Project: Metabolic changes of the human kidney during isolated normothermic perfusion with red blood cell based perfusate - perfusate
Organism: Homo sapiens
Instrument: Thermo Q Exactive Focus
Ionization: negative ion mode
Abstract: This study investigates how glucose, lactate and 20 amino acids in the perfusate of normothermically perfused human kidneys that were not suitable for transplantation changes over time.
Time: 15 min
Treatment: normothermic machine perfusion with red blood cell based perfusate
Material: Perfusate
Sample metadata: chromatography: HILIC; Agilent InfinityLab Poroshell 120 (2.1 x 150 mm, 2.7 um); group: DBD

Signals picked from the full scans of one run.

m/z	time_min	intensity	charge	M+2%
150.111	5.75	3.2e4	-	-
145.077	5.77	1.3e5	-	-
167.837	5.77	1.6e5	-	-
188.049	5.77	5.4e4	-	-
92.034	5.77	5.0e4	-	-
129.017	5.78	9.4e4	-	-
89.002	5.78	2.2e5	-	-
89.046	5.78	8.9e4	-	-
132.035	5.79	5.3e4	-	-
157.011	5.82	9.5e4	-	-
349.074	5.85	2.0e5	-	-
89.047	5.85	1.7e5	-	-
92.034	5.85	4.9e4	-	-
118.927	5.85	4.4e4	-	-
151.042	5.85	4.3e4	-	-
89.001	5.86	1.7e5	-	-
133.031	5.88	1.9e5	-	-
213.186	5.89	3.9e4	-	-
89.001	5.90	1.2e5	-	-
118.927	5.90	4.6e4	-	-
142.051	5.92	6.4e4	-	-
89.003	5.92	9.2e4	-	-
89.046	5.93	1.7e5	-	-
89.047	5.95	1.5e5	-	-
89.001	5.98	1.3e5	-	-
92.034	5.98	5.5e4	-	-
151.042	6.00	4.2e4	-	-
89.002	6.01	1.5e5	-	-
89.047	6.03	1.5e5	-	-
89.001	6.04	1.3e5	-	-
89.046	6.09	8.1e4	-	-
92.034	6.10	6.0e4	-	-
89.047	6.11	1.3e5	-	-
333.131	6.12	4.0e4	-	-
118.927	6.14	5.1e4	-	-
89.047	6.15	1.1e5	-	-
92.034	6.15	5.1e4	-	-
89.002	6.16	1.1e5	-	-
132.012	6.16	6.0e4	-	-
89.047	6.20	1.1e5	-	-
217.854	6.23	1.4e5	-	-
195.048	6.23	3.5e4	-	-
89.002	6.24	1.1e5	-	-
89.047	6.29	1.0e5	-	-
89.002	6.32	9.2e4	-	-
155.874	6.32	4.6e4	-	-
218.876	6.33	8.6e4	-	-
118.927	6.37	4.4e4	-	-
89.002	6.39	9.0e4	-	-
89.001	6.40	8.7e4	-	-
264.107	6.42	5.3e4	-	-
89.047	6.43	8.3e4	-	-
216.880	6.43	1.6e5	-	-
326.099	6.44	8.3e4	-	-
118.927	6.50	5.0e4	-	-
247.892	6.50	3.6e4	-	-
89.047	6.51	6.3e4	-	-
245.894	6.51	2.1e5	-	-
123.056	6.52	2.0e5	1	-
218.852	6.59	3.7e4	-	-
89.002	6.62	7.2e4	-	-
89.047	6.65	6.4e4	-	-
171.947	6.66	7.2e4	-	-
89.001	6.66	5.6e4	-	-
176.983	6.67	3.3e4	-	-
171.831	6.69	8.7e4	-	-
201.057	6.69	1.7e5	-	-
200.061	6.70	4.3e4	-	-
169.834	6.71	1.6e5	-	-
283.103	6.88	3.9e4	-	-
89.047	6.90	4.3e4	-	-
89.002	6.98	4.8e4	-	-
89.047	7.00	4.1e4	-	-
196.853	7.01	3.2e4	-	-
162.842	7.02	4.9e4	-	-
164.839	7.02	4.3e4	-	-
248.080	7.08	4.2e4	-	-
293.175	7.09	3.8e4	-	-
554.346	7.10	7.4e4	1	-
116.972	7.25	4.9e4	-	-
194.856	7.27	3.6e4	-	-
74.033	7.27	3.6e4	-	-
381.958	7.28	3.4e4	-	-
192.911	7.28	7.7e4	-	-
457.136	7.28	6.6e4	-	-
163.840	7.30	1.1e5	-	-
195.905	7.30	2.0e5	-	-
373.061	7.30	6.6e4	-	-
297.079	7.30	5.3e4	-	-
270.091	7.31	6.2e4	-	-
143.991	7.31	4.1e4	-	-
105.017	7.32	9.5e4	-	-
107.015	7.32	3.9e4	-	-
89.002	7.32	3.4e4	-	-
71.014	7.33	1.7e5	-	-
382.954	7.35	1.1e5	-	-
196.903	7.38	5.4e4	-	-
321.003	7.38	4.1e4	-	-
276.077	7.40	1.8e5	-	-
284.117	7.42	3.8e4	-	-
304.977	7.43	9.1e4	1	-
322.988	7.43	4.0e4	-	-
165.837	7.43	1.1e5	-	-
140.986	7.43	7.7e4	-	-
194.046	7.45	3.4e4	-	-
71.014	7.47	2.1e5	-	-
332.083	7.48	1.0e5	-	-
181.061	7.49	9.2e4	-	-
216.981	7.52	5.1e4	-	-
319.006	7.53	9.2e4	-	-
151.022	7.53	3.6e4	-	-
129.019	7.53	3.2e4	-	-
127.001	7.56	2.2e5	-	-
120.035	7.57	1.4e5	-	-
153.017	7.57	7.3e4	-	-
190.859	7.60	5.5e4	-	-
104.021	7.60	5.0e4	-	-
463.093	7.61	7.2e4	-	-
282.033	7.61	5.9e4	-	-
366.108	7.62	2.9e5	-	-
283.029	7.63	2.2e5	1	-
276.986	7.63	1.2e5	-	-
224.073	7.64	1.2e5	-	-
244.056	7.64	6.9e4	-	-
187.051	7.64	3.5e4	-	-
346.025	7.65	8.5e4	-	-
214.047	7.65	4.4e4	-	-
192.856	7.66	3.8e4	-	-
205.052	7.67	1.1e5	-	-
280.986	7.67	5.0e4	-	-
473.094	7.67	4.3e4	-	-
232.105	7.67	3.9e4	-	-
218.033	7.69	1.7e5	-	-
280.978	7.71	6.1e4	-	-
384.970	7.71	4.2e4	-	-
279.981	7.71	2.5e5	-	-
286.025	7.71	1.0e5	-	-
144.038	7.71	5.2e4	-	-
287.082	7.71	3.8e4	-	-
119.001	7.72	3.2e4	-	-
71.014	7.73	3.1e5	-	-
374.149	7.74	1.0e5	-	-
381.101	7.74	4.4e4	-	-
125.024	7.75	6.1e4	-	-
243.055	7.76	2.6e5	-	-
547.168	7.76	5.2e4	-	-
448.131	7.76	4.0e4	-	-
85.029	7.79	8.9e4	-	-
296.991	7.79	4.1e4	-	-
204.056	7.79	4.0e4	-	-
162.049	7.80	8.7e4	-	-
161.935	7.80	8.6e4	-	-
71.014	7.80	3.0e5	-	-
261.059	7.80	8.2e4	-	-
417.228	7.82	7.3e4	-	-
181.138	7.82	4.5e4	-	-
149.045	7.83	2.2e5	1	-
249.095	7.83	2.1e5	-	-
366.163	7.83	8.4e4	-	-
114.028	7.83	5.4e4	-	-
167.083	7.84	5.4e4	-	-
102.028	7.84	3.7e4	-	-
371.126	7.84	5.8e4	-	-
105.989	7.86	3.5e4	-	-
264.072	7.86	2.2e5	-	-
466.142	7.86	3.5e4	-	-
125.900	7.87	4.2e4	-	-
245.114	7.87	3.7e4	-	-
370.124	7.87	3.1e5	-	-
156.944	7.88	5.3e4	-	-
185.093	7.89	7.8e4	-	-
321.080	7.90	1.5e5	-	-
305.996	7.90	5.7e4	-	-
255.072	7.90	3.3e4	-	-
159.939	7.91	2.9e5	-	-
187.042	7.91	2.6e5	-	-
71.014	7.92	3.1e5	-	-
124.066	7.92	6.7e4	-	-
125.900	7.92	3.8e4	-	-
175.025	7.92	3.8e4	-	-
347.083	7.93	5.3e4	-	-
117.049	7.93	3.4e4	-	-
71.014	7.94	2.9e5	-	-
125.900	7.94	4.2e4	-	-
375.168	7.94	3.9e4	-	-
376.164	7.94	1.3e5	-	-
118.927	7.94	7.2e4	-	-
72.993	7.94	4.0e4	-	-
165.005	7.96	2.5e5	-	-
166.013	7.96	9.9e4	-	-
117.019	7.96	8.0e4	-	-
127.897	7.96	3.4e4	-	-
266.946	7.97	1.2e5	-	-
344.134	7.97	5.9e4	-	-
335.049	7.97	2.1e5	1	-
230.016	7.97	1.4e5	-	-
71.014	7.98	2.7e5	-	-
241.082	7.98	1.2e5	-	-
251.998	7.99	3.2e4	-	-
286.047	8.01	3.3e4	-	-
71.014	8.02	2.9e5	-	-
249.024	8.03	3.8e4	-	-
182.032	8.03	2.7e5	-	-
349.099	8.03	1.5e5	1	-
168.018	8.03	6.6e4	-	-
125.900	8.03	4.9e4	-	-
168.024	8.04	2.4e5	-	-
559.186	8.04	4.0e4	-	-
307.994	8.04	3.5e4	-	-
362.138	8.05	5.3e4	-	-
270.063	8.05	5.0e4	-	-
123.027	8.05	4.4e4	-	-
131.035	8.06	2.3e5	-	-
71.014	8.06	2.9e5	-	-
278.092	8.08	1.1e5	-	-
229.144	8.08	6.9e4	-	-
125.900	8.08	4.6e4	-	-
119.001	8.08	3.5e4	-	-
218.103	8.09	3.0e5	-	-
238.080	8.09	4.9e4	-	-
159.886	8.09	3.3e4	-	-
306.993	8.09	1.9e5	-	-
281.099	8.09	7.3e4	-	-
169.025	8.09	4.8e4	-	-
147.946	8.09	3.8e4	-	-
71.014	8.10	2.8e5	-	-
119.070	8.10	3.7e4	-	-
158.910	8.10	3.6e4	-	-
125.900	8.11	4.7e4	-	-
400.182	8.11	3.5e4	-	-
295.064	8.11	3.3e4	-	-
123.902	8.12	1.5e5	-	-
239.030	8.12	4.8e4	-	-
257.087	8.12	4.7e4	-	-
272.107	8.13	6.4e4	-	-
221.049	8.13	5.8e4	-	-
323.095	8.13	1.5e5	1	-
267.091	8.13	6.1e4	-	-
152.995	8.14	3.7e4	-	-
203.053	8.14	2.0e5	-	-
75.009	8.14	1.3e5	-	-
280.092	8.15	4.7e4	-	-
138.860	8.15	4.7e4	-	-
181.138	8.16	1.1e5	-	-
181.008	8.16	1.0e5	-	-
186.045	8.16	3.2e4	-	-
207.068	8.16	2.1e5	-	-
284.049	8.16	1.6e5	-	-
184.079	8.16	4.1e4	-	-
549.183	8.17	4.1e4	-	-
285.118	8.17	3.2e4	-	-
181.136	8.17	1.1e5	-	-
164.064	8.17	4.0e4	-	-
156.912	8.18	5.5e4	-	-
160.061	8.19	6.6e4	-	-
243.096	8.20	8.3e4	-	-
206.072	8.20	5.5e4	-	-
263.074	8.21	1.9e5	-	-
249.061	8.21	5.2e4	-	-
116.035	8.21	7.2e4	-	-
125.900	8.21	3.5e4	-	-
178.944	8.22	3.6e4	-	-
328.124	8.23	1.7e5	-	-
137.035	8.23	8.7e4	-	-
229.119	8.25	1.5e5	-	-
125.900	8.25	3.6e4	-	-
299.007	8.26	1.8e5	-	-
246.071	8.26	1.5e5	-	-
326.109	8.26	3.5e4	-	-
181.006	8.27	1.1e5	-	-
415.121	8.27	1.1e5	1	-
118.927	8.27	5.4e4	-	-
119.000	8.27	4.1e4	-	-
129.032	8.27	3.9e4	-	-
209.064	8.27	3.7e4	-	-
84.009	8.28	2.7e5	-	-
375.058	8.28	5.7e4	-	-
399.127	8.28	5.3e4	-	-
432.136	8.28	5.1e4	-	-
210.038	8.28	1.3e5	-	-
468.157	8.28	7.7e4	-	-
315.142	8.28	4.0e4	-	-
560.205	8.28	3.6e4	-	-
332.095	8.29	5.3e4	-	-
213.012	8.29	4.2e4	-	-
373.141	8.29	2.6e5	-	-
228.960	8.29	3.2e4	-	-
346.150	8.30	7.3e4	-	-
153.992	8.31	4.8e4	-	-
561.201	8.31	7.9e4	-	-
228.080	8.32	4.0e4	-	-
476.143	8.32	3.8e4	-	-
71.014	8.35	1.6e5	-	-
181.137	8.35	8.8e4	-	-
119.069	8.35	3.8e4	-	-
127.076	8.35	6.8e4	-	-
450.147	8.35	3.5e4	-	-
281.997	8.36	7.8e4	-	-
215.129	8.36	5.6e4	-	-
181.006	8.37	7.6e4	-	-
141.067	8.38	1.9e5	-	-
267.059	8.39	5.4e4	-	-
125.900	8.39	4.2e4	-	-
365.120	8.40	1.8e5	1	-
368.138	8.40	8.6e4	-	-
312.166	8.40	7.3e4	-	-
472.142	8.40	5.0e4	-	-
181.009	8.41	4.6e4	-	-
119.000	8.41	3.9e4	-	-
207.139	8.43	3.3e4	-	-
397.133	8.43	3.6e4	-	-
286.047	8.43	3.5e4	-	-
181.135	8.44	4.9e4	-	-
144.066	8.44	5.2e4	-	-
838.837	8.48	9.3e4	1	-
71.014	8.49	9.0e4	-	-
180.956	8.50	3.6e4	-	-
411.109	8.51	4.9e4	-	-
346.992	8.51	3.7e4	-	-
475.110	8.52	4.0e4	-	-
348.040	8.52	5.2e4	-	-
98.967	8.54	8.9e4	-	-
155.874	8.55	4.5e4	-	-
119.001	8.55	3.2e4	-	-
305.100	8.56	5.2e4	-	-
131.090	8.58	2.9e5	-	-
71.014	8.59	6.3e4	-	-
125.900	8.59	3.2e4	-	-
187.072	8.59	1.3e5	-	-
173.045	8.59	5.3e4	-	-
171.077	8.61	5.2e4	-	-
226.075	8.62	3.4e4	-	-
107.015	8.64	3.4e4	-	-
222.947	8.65	3.6e4	-	-
119.069	8.67	3.7e4	-	-
284.982	8.68	1.2e5	-	-
270.034	8.68	5.0e4	-	-
248.052	8.69	3.4e4	-	-
125.900	8.69	3.3e4	-	-
216.853	8.69	3.3e4	-	-
125.900	8.76	3.4e4	-	-
186.017	8.79	3.4e4	-	-
146.046	8.83	2.2e5	-	-
125.900	8.85	3.3e4	-	-
201.113	8.86	5.2e4	-	-
279.089	8.89	1.9e5	-	-
136.863	8.90	3.0e5	-	-
308.098	8.93	8.3e4	-	-
119.069	8.93	3.7e4	-	-
310.114	8.94	1.0e5	1	-
129.038	8.95	1.0e5	1	-
254.981	8.96	4.4e4	-	-
177.096	8.96	3.3e4	-	-
287.081	8.97	8.8e4	-	-
227.960	8.97	8.1e4	-	-
140.986	8.98	9.1e4	-	-
96.986	8.99	5.5e4	-	-
119.070	9.00	3.3e4	-	-
154.965	9.01	2.5e5	-	-
339.093	9.04	1.6e5	1	-
306.086	9.04	9.5e4	-	-
176.983	9.05	6.8e4	-	-
431.140	9.07	6.5e4	-	-
119.000	9.08	3.4e4	-	-
434.115	9.09	5.1e4	-	-
140.986	9.13	1.0e5	-	-
243.899	9.13	5.4e4	-	-
306.130	9.13	3.9e4	-	-
217.878	9.15	3.4e4	-	-
118.999	9.16	4.1e4	-	-
399.114	9.18	9.0e4	-	-
243.135	9.18	6.3e4	-	-
190.859	9.19	5.7e4	-	-
192.856	9.19	3.7e4	-	-
292.115	9.23	1.1e5	-	-
140.986	9.24	1.0e5	-	-
464.108	9.24	3.6e4	-	-
402.088	9.24	1.9e5	-	-
375.069	9.25	5.2e4	-	-
141.066	9.27	4.4e4	-	-
214.021	9.27	4.3e4	-	-
114.019	9.31	3.3e4	-	-
270.034	9.35	3.6e4	-	-
209.041	9.38	3.8e4	-	-
140.986	9.47	9.7e4	-	-
229.119	9.48	2.0e5	-	-
198.074	9.49	3.9e4	-	-
126.003	9.51	1.5e5	-	-
262.069	9.52	3.3e4	-	-
271.004	9.53	5.6e4	-	-
411.093	9.53	1.1e5	-	-
206.010	9.53	6.4e4	-	-
310.008	9.58	3.6e4	-	-
140.986	9.59	8.9e4	-	-
91.003	9.60	5.2e4	-	-
332.083	9.61	2.4e5	-	-
135.030	9.61	6.5e4	-	-
187.097	9.62	2.9e5	-	-
119.069	9.63	4.2e4	-	-
119.001	9.66	3.9e4	-	-
